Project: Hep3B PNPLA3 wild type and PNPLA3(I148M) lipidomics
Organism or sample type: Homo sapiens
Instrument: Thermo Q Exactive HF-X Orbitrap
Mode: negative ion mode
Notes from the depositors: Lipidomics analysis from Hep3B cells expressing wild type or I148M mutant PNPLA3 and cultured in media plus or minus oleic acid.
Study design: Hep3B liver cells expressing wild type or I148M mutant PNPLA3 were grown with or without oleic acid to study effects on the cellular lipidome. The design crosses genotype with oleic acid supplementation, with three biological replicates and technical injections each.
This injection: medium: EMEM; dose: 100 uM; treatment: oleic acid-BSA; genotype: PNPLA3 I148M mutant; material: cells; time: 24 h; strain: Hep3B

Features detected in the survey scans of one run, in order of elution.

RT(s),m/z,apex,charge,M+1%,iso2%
1038,1057.637,1.0e5,-,-,-
1038,757.647,3.9e4,-,-,-
1038,1007.897,3.6e4,-,-,-
1039,678.548,6.9e4,-,-,-
1039,1125.622,6.6e4,-,-,-
1039,876.646,5.7e4,-,-,-
1039,982.673,5.4e4,-,-,-
1039,812.585,5.0e4,-,-,-
1039,1062.769,4.8e4,-,-,-
1039,911.707,4.8e4,-,-,-
1039,860.152,3.8e4,-,-,-
1040,896.676,1.6e5,-,-,-
1040,1029.868,1.3e5,1,38,-
1040,1001.842,1.3e5,1,68,47
1040,1131.641,1.3e5,1,50,-
1040,1125.850,8.2e4,1,78,-
1040,973.671,6.5e4,1,64,-
1040,1675.385,5.2e4,1,69,-
1040,985.637,4.3e4,-,-,-
1040,1011.641,4.2e4,-,-,-
1040,741.569,3.9e4,-,-,-
1040,1041.659,3.7e4,-,-,-
1041,991.902,1.8e5,1,82,19
1041,1059.889,1.7e5,1,66,26
1041,510.497,1.0e5,-,-,-
1041,849.662,9.6e4,-,-,-
1041,943.654,6.3e4,1,72,-
1041,567.536,4.8e4,-,-,-
1041,1058.641,4.8e4,-,-,-
1041,917.650,4.8e4,-,-,-
1041,922.690,4.7e4,-,-,-
1041,1012.649,4.7e4,-,-,-
1041,1193.610,4.6e4,1,61,-
1041,1008.898,3.8e4,-,-,-
1042,712.646,9.8e4,1,37,-
1042,846.668,7.4e4,-,-,-
1042,859.230,4.1e4,-,-,-
1042,1079.629,4.0e4,-,-,-
1043,1276.812,1.8e5,1,78,42
1043,780.634,1.2e5,1,43,-
1043,989.650,1.2e5,1,81,-
1043,1163.824,6.4e4,-,-,-
1043,801.677,6.0e4,-,-,-
1043,1344.797,5.8e4,-,-,-
1043,713.538,5.5e4,1,61,-
1043,1162.820,5.3e4,-,-,-
1043,876.683,4.9e4,1,79,-
1043,1674.381,4.7e4,-,-,-
1043,1200.630,3.9e4,-,-,-
1044,732.613,2.3e5,1,44,9
1044,897.679,9.3e4,-,-,-
1044,214.402,7.7e4,-,-,-
1044,850.668,4.8e4,-,-,-
1044,945.728,4.7e4,-,-,-
1044,650.517,3.7e4,-,-,-
1045,670.592,2.2e5,1,45,33
1045,697.610,1.6e5,-,-,-
1045,634.614,1.4e5,-,-,-
1045,997.672,6.9e4,-,-,-
1045,825.634,4.3e4,-,-,-
1045,794.596,4.5e4,-,-,-
1045,294.179,4.2e4,-,-,-
1045,1126.627,3.9e4,-,-,-
1045,1261.596,3.6e4,-,-,-
1046,778.614,8.6e4,1,52,-
1046,827.637,7.1e4,-,-,-
1046,840.650,5.3e4,-,-,-
1047,668.621,1.0e5,1,45,-
1047,710.629,9.9e4,1,66,-
1049,1378.107,1.3e5,1,83,44
1049,870.704,9.4e4,-,-,-
1049,1301.096,4.6e4,-,-,-
1050,248.891,3.8e4,-,-,-
1051,1290.153,5.3e4,1,115,-
1051,1023.765,4.1e4,1,48,-
1051,662.610,4.0e4,-,-,-
1052,694.635,1.0e5,-,-,-
1054,668.613,9.9e4,-,-,-
1054,249.032,3.9e4,-,-,-
1055,747.631,3.1e5,1,28,-
1055,792.619,5.9e4,-,-,-
1055,670.611,3.9e4,-,-,-
1056,1046.773,5.2e4,1,64,-
1057,706.636,9.9e4,1,42,-
1057,774.622,9.1e4,1,55,-
1057,867.669,7.7e4,-,-,-
1057,772.644,4.3e4,-,-,-
1058,814.635,3.6e5,1,63,19
1058,852.649,1.1e5,1,55,-
1058,704.657,6.2e4,1,42,-
1058,773.644,4.9e4,-,-,-
1059,758.608,9.6e4,1,43,-
1059,882.621,4.2e4,1,56,-
1060,784.623,2.2e5,1,46,-
1061,710.622,2.6e5,1,55,41
1061,737.642,1.6e5,1,55,-
1061,866.665,1.2e5,-,-,-
1061,674.645,1.2e5,1,44,-
1061,834.629,1.1e5,1,60,24
1061,1210.840,5.3e4,1,75,-
1061,214.403,5.1e4,-,-,-
1061,980.768,3.8e4,-,-,-
1062,1111.795,3.9e4,1,81,-
1063,1006.785,5.7e4,1,83,-
1063,720.614,3.2e5,1,51,15
1063,1085.780,9.5e4,1,79,-
1063,642.597,5.3e4,1,50,-
1065,682.636,1.3e5,1,37,-
1066,750.624,1.3e5,1,38,-
1067,843.593,1.3e5,-,-,-
1068,747.614,1.6e5,-,-,-
1068,817.650,5.8e4,1,54,-
1068,786.638,5.7e4,1,59,-
1069,1173.753,4.7e4,-,-,-
1070,1105.766,1.3e5,1,74,29
1071,265.148,3.6e4,-,-,-
1072,206.942,5.0e4,-,-,-
1073,854.665,2.7e5,1,50,15
1073,720.590,5.8e4,-,-,-
1073,792.620,5.7e4,-,-,-
1073,728.558,4.2e4,-,-,-
1073,859.740,3.6e4,-,-,-
1074,874.711,1.9e5,1,31,-
1074,244.985,1.3e5,-,-,-
1074,524.513,1.1e5,-,-,-
1074,780.672,9.1e4,1,50,-
1074,668.613,8.9e4,1,43,-
1074,214.399,8.4e4,-,-,-
1074,230.931,7.9e4,-,-,-
1074,215.128,5.0e4,-,-,-
1074,941.695,4.8e4,-,-,-
1075,236.930,1.6e5,-,-,-
1075,214.401,7.4e4,-,-,-
1075,952.708,7.1e4,-,-,-
1075,624.868,3.6e4,-,-,-
1076,884.721,2.5e5,-,-,-
1076,202.939,7.8e4,-,-,-
1076,650.868,3.6e4,-,-,-
1077,1063.795,3.9e4,-,-,-
1077,873.707,3.1e5,-,-,-
1077,682.637,3.8e4,-,-,-
1079,720.651,9.5e4,1,56,-
1080,788.639,7.9e4,1,52,-
1080,722.667,6.5e4,1,51,-
1080,790.654,5.7e4,1,67,-
1083,802.633,6.2e4,1,46,-
1083,742.632,5.9e4,-,-,-
1084,896.636,2.4e5,1,59,17
1084,964.624,9.5e4,1,53,-
1084,1100.598,4.3e4,1,39,-
1084,1097.860,3.6e4,-,-,-
1085,762.601,1.9e5,-,-,-
1085,1032.611,5.8e4,1,63,-
1086,1107.890,4.3e4,1,66,-
1087,708.652,7.7e4,-,-,-
1087,1039.903,6.0e4,1,58,-
1090,696.652,2.5e5,1,46,-
1090,764.640,2.0e5,1,46,-
1090,666.641,1.6e5,1,35,-
1090,734.629,9.3e4,1,41,-
1090,1343.902,4.7e4,-,-,-
1090,686.623,3.9e4,-,-,-
1091,523.509,2.0e5,-,-,-
1091,763.604,9.4e4,-,-,-
1091,1469.946,4.7e4,1,80,-
1091,721.586,4.0e4,1,48,-
1093,1369.917,2.6e5,1,80,33
1093,504.936,4.4e4,-,-,-
1094,1419.930,9.2e4,1,92,-
1096,234.929,8.9e4,-,-,-
1097,710.650,7.1e4,-,-,-
1097,1017.837,3.9e4,-,-,-
1098,719.587,1.1e5,-,-,-
1098,1417.915,1.1e5,1,78,-
1098,778.638,6.5e4,-,-,-
1098,697.464,6.2e4,2,93,-
1098,698.623,3.8e4,-,-,-
1099,708.652,3.0e5,-,-,-
1099,776.639,1.9e5,-,-,-
1099,748.617,3.9e4,-,-,-
1099,1467.931,3.7e4,1,87,-
1100,1445.946,2.2e5,1,83,-
1100,1485.901,4.1e4,1,105,-
1101,656.886,5.1e4,-,-,-
1102,737.580,9.2e4,-,-,-
1102,942.718,5.0e4,-,-,-
1102,248.887,4.6e4,-,-,-
1103,696.652,1.4e5,1,44,-
1103,764.641,6.8e4,-,-,-
1103,214.398,4.3e4,-,-,-
1104,955.710,5.6e4,-,-,-
1104,688.957,3.6e4,-,-,-
1105,706.672,2.4e5,1,52,-
1105,1443.930,1.9e5,1,77,-
1105,710.472,9.3e4,2,75,-
1105,774.661,7.5e4,1,63,-
1105,248.891,4.5e4,-,-,-
1106,1471.962,1.8e5,1,91,-
1106,1065.810,1.2e5,1,66,28
1106,1511.917,5.4e4,1,93,-
